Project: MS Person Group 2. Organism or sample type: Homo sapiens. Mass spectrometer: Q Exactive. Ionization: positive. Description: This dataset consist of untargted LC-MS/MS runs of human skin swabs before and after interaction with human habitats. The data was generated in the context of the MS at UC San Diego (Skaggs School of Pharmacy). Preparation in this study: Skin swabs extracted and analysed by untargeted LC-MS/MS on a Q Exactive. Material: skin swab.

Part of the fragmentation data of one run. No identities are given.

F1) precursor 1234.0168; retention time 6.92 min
moz: [337.2788, 615.4954, 616.4979, 641.4127, 641.5110, 642.5144, 643.5297]
relInt: [3, 52, 19, 3, 100, 45, 3]

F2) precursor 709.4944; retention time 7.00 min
moz: [87.0453, 90.9781, 95.0866, 115.0765, 117.0925, 641.5110, 642.5146, 643.5302]
relInt: [2, 10, 3, 2, 2, 100, 60, 9]

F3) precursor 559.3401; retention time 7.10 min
moz: [95.0503, 127.0229, 128.9246, 149.0967, 183.0863, 188.9787, 204.9574, 222.9644, 223.9704, 224.9638, 261.0186, 279.0270, 280.0308, 281.0280, 335.0902, 336.0981]
relInt: [6, 6, 8, 4, 6, 3, 11, 80, 8, 6, 3, 100, 16, 8, 18, 5]

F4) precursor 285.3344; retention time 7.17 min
moz: [284.3308, 285.3341]
relInt: [100, 85]

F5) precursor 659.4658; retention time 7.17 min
moz: [87.0455, 89.0610, 101.0608, 115.0765, 117.0926, 121.0890, 133.0869, 166.1837, 186.0537, 264.0722, 281.0439, 336.2132, 419.2560, 420.2636, 491.2853, 659.4639]
relInt: [3, 2, 1, 1, 4, 1, 1, 1, 1, 1, 1, 2, 6, 2, 2, 100]

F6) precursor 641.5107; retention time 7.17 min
moz: [85.1026, 87.0459, 89.0609, 94.0122, 117.0923, 122.8889, 137.9972, 194.9302, 205.1652, 223.0336, 283.2635, 284.2690, 298.1867, 303.2339, 378.1078, 521.8228, 593.8881, 641.5098]
relInt: [3, 2, 2, 2, 2, 2, 2, 2, 2, 2, 26, 3, 2, 2, 2, 2, 3, 100]

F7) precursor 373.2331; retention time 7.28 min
moz: [90.9771, 99.0233, 110.0991, 131.9797, 226.9620, 327.1930, 327.2266, 328.2295, 359.7557, 373.2365]
relInt: [69, 3, 4, 4, 4, 7, 100, 29, 4, 36]

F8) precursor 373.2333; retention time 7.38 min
moz: [90.9771, 187.0457, 320.2866, 327.1918, 327.2268, 328.2307, 329.2425, 373.2350]
relInt: [64, 3, 3, 5, 100, 32, 3, 24]

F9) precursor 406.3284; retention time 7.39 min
moz: [89.0610, 135.0046, 190.1096, 195.1244, 269.0443, 302.2908, 360.3229, 361.3293, 406.3292]
relInt: [5, 8, 5, 5, 27, 4, 68, 16, 100]

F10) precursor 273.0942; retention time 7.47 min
moz: [85.0770, 97.0660, 97.0770, 98.0726, 110.0726, 111.0813, 112.0881, 122.0721, 123.0930, 124.0881, 135.0671, 136.0884, 137.0831, 149.0835, 150.1042, 151.0991, 163.0995, 165.0105, 167.0079, 174.0111, 175.1000, 176.0102, 190.1118, 232.0720, 232.1581, 233.0788, 257.1549, 273.0939]
relInt: [2, 2, 3, 2, 6, 2, 3, 2, 2, 2, 2, 3, 2, 3, 7, 3, 3, 7, 3, 9, 2, 2, 2, 3, 2, 3, 2, 100]

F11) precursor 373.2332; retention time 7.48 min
moz: [82.9275, 90.9771, 103.0766, 141.9484, 146.8549, 158.9659, 215.8106, 255.2375, 310.3046, 327.1921, 327.2265, 328.2299, 373.2379]
relInt: [3, 69, 3, 3, 3, 3, 3, 3, 3, 6, 100, 28, 27]

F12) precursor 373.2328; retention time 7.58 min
moz: [82.0744, 90.9771, 327.2266, 328.2298]
relInt: [3, 75, 100, 26]
